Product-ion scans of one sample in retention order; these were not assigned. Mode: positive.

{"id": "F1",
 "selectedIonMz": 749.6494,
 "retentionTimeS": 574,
 "peaks": [[59.064, 7], [59.071, 1], [714.641, 16], [732.581, 2], [749.652, 100]]}

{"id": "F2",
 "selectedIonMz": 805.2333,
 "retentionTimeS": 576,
 "peaks": [[223.061, 23], [281.051, 48], [341.017, 32], [355.069, 100], [356.072, 32], [371.100, 75], [372.101, 27], [429.086, 57], [445.120, 22], [805.233, 93]]}

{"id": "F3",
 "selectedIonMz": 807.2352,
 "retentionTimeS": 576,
 "peaks": [[59.063, 99], [223.064, 47], [281.054, 68], [355.067, 100], [356.069, 48], [357.070, 87], [358.078, 47], [371.101, 83], [373.096, 50], [502.690, 59]]}

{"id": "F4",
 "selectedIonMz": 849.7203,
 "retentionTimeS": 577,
 "peaks": [[59.066, 5], [575.494, 1], [685.566, 1], [743.606, 4], [767.592, 4], [789.605, 2], [832.767, 2], [849.731, 100]]}

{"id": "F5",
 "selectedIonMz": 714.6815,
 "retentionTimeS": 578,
 "peaks": [[59.063, 17], [369.355, 3], [412.336, 2], [413.363, 2], [441.377, 5], [514.823, 1], [547.578, 4], [551.502, 7], [714.686, 100]]}

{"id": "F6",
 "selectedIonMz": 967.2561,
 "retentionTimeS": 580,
 "peaks": [[195.035, 45], [430.087, 13], [603.527, 45], [605.554, 45], [647.505, 17], [931.755, 27], [931.783, 34], [932.763, 13], [949.765, 12], [967.267, 100]]}

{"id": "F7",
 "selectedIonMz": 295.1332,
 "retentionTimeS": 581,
 "peaks": [[116.969, 57], [134.979, 5], [152.990, 4], [195.036, 96], [237.084, 100]]}

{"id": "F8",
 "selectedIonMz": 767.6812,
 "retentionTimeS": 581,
 "peaks": [[59.064, 5], [468.404, 12], [469.417, 10], [492.413, 7], [493.412, 7], [521.453, 4], [577.504, 5], [578.528, 5], [580.517, 3], [767.685, 100]]}

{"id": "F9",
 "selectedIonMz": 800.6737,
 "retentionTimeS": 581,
 "peaks": [[161.134, 4], [217.020, 2], [412.048, 3], [501.389, 16], [527.405, 23], [577.516, 74], [800.669, 100]]}

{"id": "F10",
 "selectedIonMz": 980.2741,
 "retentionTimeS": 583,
 "peaks": [[221.085, 14], [281.051, 24], [299.062, 8], [341.018, 14], [355.070, 31], [415.036, 10], [429.087, 42], [503.106, 40], [963.245, 10], [980.268, 100]]}

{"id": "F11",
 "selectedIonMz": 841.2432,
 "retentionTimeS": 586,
 "peaks": [[281.051, 37], [355.069, 91], [371.100, 90], [429.090, 46], [445.118, 39], [495.440, 46], [573.484, 31], [601.515, 44], [823.687, 25], [841.243, 100]]}

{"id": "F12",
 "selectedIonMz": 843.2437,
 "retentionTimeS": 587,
 "peaks": [[355.069, 13], [371.100, 11], [543.438, 10], [545.452, 100], [547.469, 41], [571.468, 30], [597.486, 19], [599.498, 46], [825.691, 37], [843.239, 17]]}

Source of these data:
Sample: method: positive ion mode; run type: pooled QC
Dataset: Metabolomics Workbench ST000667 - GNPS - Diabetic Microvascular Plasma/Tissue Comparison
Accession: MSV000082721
